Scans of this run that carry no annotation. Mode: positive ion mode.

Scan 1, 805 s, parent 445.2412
445.2396=999
443.3464=179
443.2999=136
226.9467=86
274.8848=81
399.2245=76
306.8894=68
206.8964=66
216.9246=65
80.9491=58
90.9754=53
82.9468=51
353.2335=48
388.1522=48

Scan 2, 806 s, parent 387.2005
387.1992=999
385.2574=344
80.9475=167
216.9238=133
385.3010=71
345.9818=48
139.0646=45
175.9522=41
158.9536=40
245.0768=38
304.3201=38
135.0007=37
149.0163=36
197.9923=36

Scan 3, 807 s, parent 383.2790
383.2784=999
332.9642=81
341.2254=81
249.9667=68
203.1244=64
217.9277=59
256.7763=59
90.9758=56
187.0026=54
381.1776=54
80.9474=51
82.1013=49
216.9286=46
268.2642=44

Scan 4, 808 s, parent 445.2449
445.2407=999
216.9209=274
80.9471=269
443.2980=239
399.2325=193
443.3376=150
345.1823=107
140.9775=102
274.8834=97
206.8893=91
107.9699=86
140.0677=86
172.9584=83
240.9005=83

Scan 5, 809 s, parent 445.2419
445.2425=999
80.9488=112
90.9750=73
216.9189=67
286.0393=60
135.0043=58
277.0984=57
399.2346=57
218.9267=55
443.2561=52
219.0179=48
294.0408=48
158.9624=45
169.0286=43

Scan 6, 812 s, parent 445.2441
445.2414=999
80.9470=153
216.9241=129
206.9001=124
443.2800=103
306.8957=90
243.9412=66
286.9941=61
158.0200=55
275.0483=55
240.8568=50
162.0505=46
314.9564=45
138.9131=43

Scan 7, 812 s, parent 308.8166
80.9495=999
208.9217=228
142.8999=205
107.9672=200
268.3011=183
263.9874=177
90.9812=171
115.9646=171
138.9091=166
292.9409=166
279.8859=160
140.9059=148
153.1466=143
238.9073=143

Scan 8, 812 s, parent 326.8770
90.9771=999
158.9638=475
261.8888=318
190.9041=249
263.8934=199
325.3337=126
160.9675=111
211.0934=107
264.9899=92
279.8989=92
139.0894=88
144.9955=84
281.8961=84
311.1659=84

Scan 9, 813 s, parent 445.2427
445.2404=999
443.3015=146
443.3369=133
399.2328=114
82.9458=106
341.2011=78
80.9483=68
275.0521=64
402.7185=49
382.8382=47
242.8000=44
311.9434=44
208.8944=43
290.8240=43

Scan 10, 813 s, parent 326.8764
158.9664=999
90.9760=649
261.8985=591
228.8940=262
325.0980=262
80.9469=219
192.8754=197
280.1715=190
85.1041=182
211.8786=182
228.9229=168
231.8991=168
281.8979=168
191.9092=153

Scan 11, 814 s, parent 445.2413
445.2397=999
216.9251=216
443.3284=208
80.9481=138
399.2364=119
400.7298=84
258.9551=76
273.0467=64
218.9192=62
200.8578=60
399.3904=56
184.8899=52
283.1517=52
378.8227=52

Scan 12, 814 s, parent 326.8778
90.9773=999
158.9627=627
283.1546=297
261.8938=274
279.9069=270
190.8963=184
325.1986=184
243.8809=176
318.9034=158
229.1064=124
260.9672=120
80.9523=113
135.0036=113
158.9368=105

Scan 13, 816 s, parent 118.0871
118.0874=999
76.9336=111

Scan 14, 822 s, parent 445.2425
445.2410=999
80.9473=151
90.9836=136
399.2343=130
443.3378=99
226.9508=95
206.8942=93
218.9192=83
223.1006=66
443.3045=62
307.9910=60
341.1829=60
148.9334=58
216.9300=56

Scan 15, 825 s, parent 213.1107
213.1084=999
130.0843=198
156.1110=90
170.1530=52

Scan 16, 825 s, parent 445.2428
445.2430=999
399.2374=189
90.9748=123
80.9483=116
206.8964=101
443.2960=94
274.8980=76
216.9171=68
108.9603=66
177.0044=57
148.9377=56
312.0269=56
220.9022=50
99.0808=49

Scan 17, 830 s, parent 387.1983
387.2004=999
385.2556=326
216.9240=187
80.9494=139
385.2884=100
184.9804=70
260.9271=55
341.1960=55
90.9898=50
283.1459=50
182.9764=47
218.9106=45
242.8555=45
271.1619=45

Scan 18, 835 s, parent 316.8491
80.9465=999
82.9437=383
148.9378=224
315.1805=207
190.9040=202
129.0311=168
120.9855=146
166.9425=138
248.9653=138
90.9821=121
190.8567=121
199.0329=108
252.0534=103
256.9512=99

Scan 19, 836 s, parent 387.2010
387.1998=999
80.9494=173
341.1937=160
216.9218=152
385.2588=141
218.9182=82
135.0051=75
214.0498=66
90.9730=63
321.3135=55
348.9831=48
253.1451=46
262.8984=45
165.8954=43

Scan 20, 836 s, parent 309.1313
309.1329=999
80.9484=405
106.9460=73
82.9439=71
251.1374=71
215.0208=68
200.9455=55
226.9583=55
242.8554=55
138.9091=44
226.8641=42
166.8558=37
142.9016=34
251.0074=31

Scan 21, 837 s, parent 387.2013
387.1981=999
385.2593=386
80.9474=72
176.0327=64
321.0609=61
132.9855=58
341.1951=55
276.0345=52
165.0844=50
385.2108=50
216.9089=47
328.8069=47
341.1723=46
344.8789=44

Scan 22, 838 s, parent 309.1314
309.1307=999
80.9479=432
82.9395=168
138.9077=161
226.1470=142
140.9744=126
286.1044=122
242.8489=100
184.8965=96
249.1060=96
289.2040=96
90.9731=80
270.2774=80
140.9054=77

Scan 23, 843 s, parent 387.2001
387.1978=999
385.2546=494
216.9235=148
80.9465=106
385.2981=101
90.9777=90
184.8934=80
341.1914=79
316.9842=68
153.0401=53
201.0341=53
187.0119=51
225.0747=48
133.9770=47

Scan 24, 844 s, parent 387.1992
387.2006=999
385.2589=474
216.9209=216
80.9486=173
216.8800=87
344.2198=83
132.9876=75
341.1870=73
286.2947=70
283.1519=62
339.2376=60
107.9656=55
136.0487=53
82.9448=51

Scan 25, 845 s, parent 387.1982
387.2002=999
385.2592=576
216.9210=122
90.9782=118
300.1695=105
218.9221=88
80.9470=75
126.0298=75
316.9163=67
341.1661=62
316.9658=54
134.9847=52
261.1147=49
341.1919=49

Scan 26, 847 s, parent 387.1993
387.2002=999
385.2524=225
82.9451=123
216.9228=122
184.8905=95
218.9219=70
341.1895=69
190.9313=65
230.1208=65
385.2913=62
189.0176=55
213.0532=55
385.2086=53
270.9840=42

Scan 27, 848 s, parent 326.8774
90.9764=999
279.9086=418
158.9674=378
262.9074=231
259.0966=215
325.3354=215
251.9180=203
261.8984=203
257.9752=198
115.9639=186
84.0435=169
258.8795=158
284.9153=147
228.8445=141

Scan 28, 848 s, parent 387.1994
387.1978=999
385.2585=300
216.9221=144
90.9745=68
341.1884=65
80.9501=53
135.0069=49
263.0507=48
340.0551=48
342.1950=47
318.9987=38
295.1793=36
316.7768=35
266.8546=32

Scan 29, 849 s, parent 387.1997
387.1989=999
385.2570=739
341.1973=156
216.9209=147
80.9520=120
318.9955=118
90.9778=82
218.9220=82
339.3524=72
284.8147=65
253.0560=60
251.0078=58
217.0816=51
175.0323=48

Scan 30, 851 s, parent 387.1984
387.1989=999
216.9229=299
385.2601=243
80.9483=160
341.1908=124
385.2989=121
135.0045=82
370.1820=78
342.1915=65
182.8972=59
98.1064=56
149.9283=56
364.2955=54
218.9225=52

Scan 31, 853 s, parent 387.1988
387.2001=999
385.2564=570
216.9283=185
80.9487=121
218.9226=77
220.9207=77
90.9762=73
326.9479=62
341.1950=62
267.1728=60
217.0871=50
196.0090=48
133.9526=46
216.8848=46

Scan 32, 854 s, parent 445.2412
445.2415=999
399.2351=188
80.9496=160
206.8948=112
274.8827=89
443.2883=88
208.8827=82
226.9552=82
320.9137=68
135.0059=61
286.0996=54
376.9500=53
280.9853=51
319.8440=51

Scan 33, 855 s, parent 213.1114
213.1094=999
130.0734=103
170.1757=67

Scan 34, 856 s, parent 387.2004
387.2004=999
341.1934=291
385.2555=280
216.9227=187
80.9463=172
218.9212=152
134.9972=99
339.3496=73
385.1533=71
148.9805=64
333.0007=64
140.0680=60
385.3218=60
211.0779=57

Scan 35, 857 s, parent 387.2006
387.2017=999
385.2572=413
341.1921=237
216.9273=135
90.9771=100
80.9485=93
82.9420=91
342.2004=77
216.9065=68
158.9398=60
348.9872=55
385.1746=55
148.9328=53
295.1882=51

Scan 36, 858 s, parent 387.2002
387.2043=999
385.2552=766
216.9264=132
218.9208=132
341.1939=86
80.9473=84
142.1338=60
303.1118=60
216.9697=52
258.9595=50
82.9453=48
345.0077=48
261.9734=46
304.9513=46

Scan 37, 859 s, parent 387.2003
387.1989=999
385.2605=323
216.9213=114
135.0043=77
82.9449=76
218.9219=69
341.2001=69
90.9810=58
248.2571=50
340.9794=48
161.0245=47
225.0850=45
271.1061=38
80.9478=37

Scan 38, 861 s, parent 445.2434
445.2399=999
90.9771=144
80.9464=78
216.9240=75
341.2029=65
277.9426=57
400.2403=48
443.3425=48
210.8913=46
218.9320=42
316.7796=42
82.9426=39
276.9504=38
158.9659=36

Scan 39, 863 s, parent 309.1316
309.1342=999
82.9443=224
80.9477=209
90.9741=159
176.0649=93
135.0019=88
307.1840=88
242.8508=71
226.9525=65
122.9787=54
140.9039=51
249.1164=51
266.9769=51
176.9638=48

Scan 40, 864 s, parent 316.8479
80.9481=999
148.9339=422
90.9781=349
82.9456=147
190.9069=147
198.8606=135
314.9896=132
132.9869=112
158.9560=93
247.0883=93
293.0107=93
185.8840=89
260.9468=89
250.9906=81

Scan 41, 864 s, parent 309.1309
309.1307=999
80.9476=222
107.9680=163
190.9004=159
135.0031=155
248.9859=119
260.8651=115
184.8831=111
90.9773=103
242.8478=103
91.9782=87
265.0893=79
268.2999=75
293.2072=75

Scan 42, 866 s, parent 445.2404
445.2423=999
80.9479=230
216.9211=175
399.2526=117
208.8915=84
423.1213=82
90.9777=77
206.8989=77
274.8889=63
304.9860=58
306.9003=55
158.9984=53
240.9842=50
203.9003=48

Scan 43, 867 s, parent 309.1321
309.1295=999
80.9473=178
82.9463=122
135.0026=110
242.8443=104
270.1414=104
215.0011=98
240.9620=92
251.0164=77
184.8890=68
240.8891=68
140.0638=65
231.0091=59
122.9763=54

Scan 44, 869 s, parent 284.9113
216.9221=999
218.9195=336
80.9470=267
283.1545=252
242.2808=193
237.1468=143
239.1570=143
90.9704=139
148.9837=134
239.0029=134
210.8756=109
279.8990=109
281.8996=104
127.0975=99

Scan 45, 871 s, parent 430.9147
226.9515=999
429.2787=552
428.3001=414
90.9768=333
362.9260=138
386.9812=99
301.9816=96
364.1691=91
294.9423=83
185.8880=73
390.2627=73
237.9089=68
262.9531=65
298.9366=65

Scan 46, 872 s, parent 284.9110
216.9222=999
242.2824=495
80.9502=432
283.1584=411
82.9457=292
261.8940=224
218.9243=169
263.8857=148
283.2842=148
149.0170=114
184.9864=114
220.8729=114
269.2159=114
240.2645=106

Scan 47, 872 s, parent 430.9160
226.9510=999
429.2840=785
428.3115=344
158.9620=272
429.3331=260
90.9756=230
80.9485=199
184.8899=165
361.7749=161
135.0046=157
125.0045=138
208.8958=119
352.0477=119
352.9697=115

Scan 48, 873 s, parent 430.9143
226.9527=999
428.3136=545
90.9778=506
429.2700=257
294.9380=197
184.8935=142
429.3091=142
158.9659=126
385.2107=115
200.8639=110
361.8109=94
221.8635=81
143.9685=79
203.0722=79

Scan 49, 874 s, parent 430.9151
226.9530=999
158.9679=534
428.2968=365
429.2849=353
90.9766=303
294.9430=166
80.9463=122
362.9274=97
124.9960=92
257.0979=75
197.0203=65
363.7980=65
385.0944=65
302.9626=60

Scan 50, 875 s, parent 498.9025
226.9507=999
158.9651=473
362.9266=427
430.9130=251
388.8427=139
175.1347=132
90.9782=129
217.0635=119
429.8451=116
450.8452=106
208.8570=103
496.3761=103
135.0014=93
248.8950=93

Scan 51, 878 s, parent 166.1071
166.1049=999
124.0873=504
125.0860=195
83.0599=178
107.0603=161
144.0009=148
148.0873=100
108.0750=87
149.0899=78
136.8753=65
122.0750=48

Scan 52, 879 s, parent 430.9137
226.9529=999
90.9774=370
158.9663=321
166.9993=282
184.0730=279
385.1672=214
213.0072=172
275.0658=156
183.0291=152
237.0428=143
164.9979=140
186.9883=136
86.0950=133
198.9872=133

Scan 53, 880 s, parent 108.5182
87.0037=999
98.0144=945
96.0101=616
97.0117=599
106.0150=448
88.0054=308
107.0110=238
105.0170=200
95.9933=184
89.9496=162
79.9358=151
99.9469=140
101.1042=119

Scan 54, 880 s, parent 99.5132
97.0102=999
88.0051=371
98.0077=220
89.0036=109
79.0007=43

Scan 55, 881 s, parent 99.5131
97.0105=999
88.0040=340
98.0091=273
87.0046=225
96.0075=131
89.0028=57
88.9701=50
78.9997=44

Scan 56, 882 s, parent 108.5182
96.0096=999
87.0057=938
98.0130=237
106.0118=118
77.9997=96
105.0147=82
86.0082=76
90.9477=68
95.0120=66
96.0589=62
99.0140=54
93.9803=51
104.0369=51
95.0318=45

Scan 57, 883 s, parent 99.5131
97.0104=999
88.0054=617
96.0106=447
98.0077=323
87.0050=256
97.0276=220
90.9481=135
87.0898=72
96.1180=71
79.0035=61
78.9951=54
89.0023=54
78.0018=52
90.0040=47

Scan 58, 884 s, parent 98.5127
96.0089=999
87.0038=850
97.0104=211
88.0043=101
86.0037=87
88.0603=58
89.0125=58
86.8632=57

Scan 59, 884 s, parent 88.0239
86.0079=999
77.0025=270
77.9979=237
74.9377=147

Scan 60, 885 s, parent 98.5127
87.0053=999
96.0103=980
97.0103=326
88.0082=104
95.0082=60
91.0599=50
77.9991=44
79.0161=41

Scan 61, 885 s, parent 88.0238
86.0015=999
77.9998=580

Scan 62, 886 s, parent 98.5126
87.0048=999
96.0096=863
95.0126=107
77.9997=92
97.0098=85
90.9491=82
86.9843=42

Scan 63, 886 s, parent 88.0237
78.0000=999
86.0060=525

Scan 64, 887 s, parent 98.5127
87.0053=999
96.0101=842
97.0116=177
77.9996=84
86.0083=59
90.9471=48
95.0120=44

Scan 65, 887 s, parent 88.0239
86.0071=999
77.9838=491

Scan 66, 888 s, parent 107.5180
95.0112=999
86.0074=664
97.0088=390
98.0147=253
102.0386=212
105.0097=212
93.0235=198
96.0098=192
95.0324=185
87.0091=164
79.0548=144

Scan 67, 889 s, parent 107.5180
86.0069=999
95.0128=909
96.0097=400
77.0047=155
104.0257=146
99.0131=132
93.0200=127
78.0007=122
97.9531=118
98.9717=61

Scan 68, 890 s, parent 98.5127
96.0098=999
87.0044=777
86.0062=79
95.0129=67
90.9485=46

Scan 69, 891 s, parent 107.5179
86.0070=999
87.0049=898
95.0110=808
96.0109=407
104.0190=293
97.9523=180
96.9298=168
93.0206=150
98.0097=144
95.8821=66

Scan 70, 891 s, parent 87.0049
86.0082=999
87.0059=368
86.5016=91
85.9620=82

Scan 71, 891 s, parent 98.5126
87.0046=999
96.0097=899
86.0071=88
90.9486=81
95.0120=68

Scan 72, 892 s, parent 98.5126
87.0050=999
96.0100=846
90.9482=94
77.9994=63

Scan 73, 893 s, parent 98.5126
87.0050=999
96.0098=907
86.0065=76
77.9997=61
95.0112=53

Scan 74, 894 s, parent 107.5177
95.0117=999
86.0068=903
98.0153=287
96.0062=234
87.0043=153
97.9548=145
97.0219=115
105.0145=111
77.0013=100
98.9426=65

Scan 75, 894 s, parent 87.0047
86.0054=999
87.0037=269
87.4745=38

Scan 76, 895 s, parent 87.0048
87.0064=999
77.0025=395

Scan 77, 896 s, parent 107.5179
95.0126=999
86.0073=781
96.0113=639
87.0058=310
100.9498=180
77.0039=161
95.0341=126
86.9857=122
104.0164=119
97.9988=103
96.9092=80
90.9467=69
98.0122=69

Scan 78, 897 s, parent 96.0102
96.0107=999
87.0053=745
86.0080=128
90.9503=56

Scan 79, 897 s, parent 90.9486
87.0051=999
90.9485=198
81.9371=94
82.9978=43

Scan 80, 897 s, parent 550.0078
526.9979=999
538.5032=778
539.0028=461
427.4359=158
95.0111=155
517.9974=151
539.4821=144
537.0127=141
525.9951=137
538.4529=134
425.7519=130
518.4479=123
486.8936=116
550.0064=116

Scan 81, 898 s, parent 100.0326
87.0047=999
96.0098=568
90.9485=87
97.0109=55
98.0081=49

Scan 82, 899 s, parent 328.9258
282.8837=999
264.8727=312
283.8852=211
180.8901=198
280.8924=190
246.8617=164
226.8921=160
224.8994=137
190.8735=134
162.8785=106
254.8915=106
208.8842=92
161.8822=83
201.8671=82

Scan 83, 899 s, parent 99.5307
87.0050=999
96.0099=470
90.9476=119
97.0112=48
78.0002=48

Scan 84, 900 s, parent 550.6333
526.9979=999
485.1972=221
528.0070=216
470.9855=184
527.5041=157
256.0035=152
414.7447=152
510.9007=152
477.1148=147
493.2292=138
331.9705=134
530.8353=134
536.9940=134
538.4823=134

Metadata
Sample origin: Mus musculus
Mass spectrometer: maXis
Sample: treatment: saline, no Streptococcus; material: serum
Project: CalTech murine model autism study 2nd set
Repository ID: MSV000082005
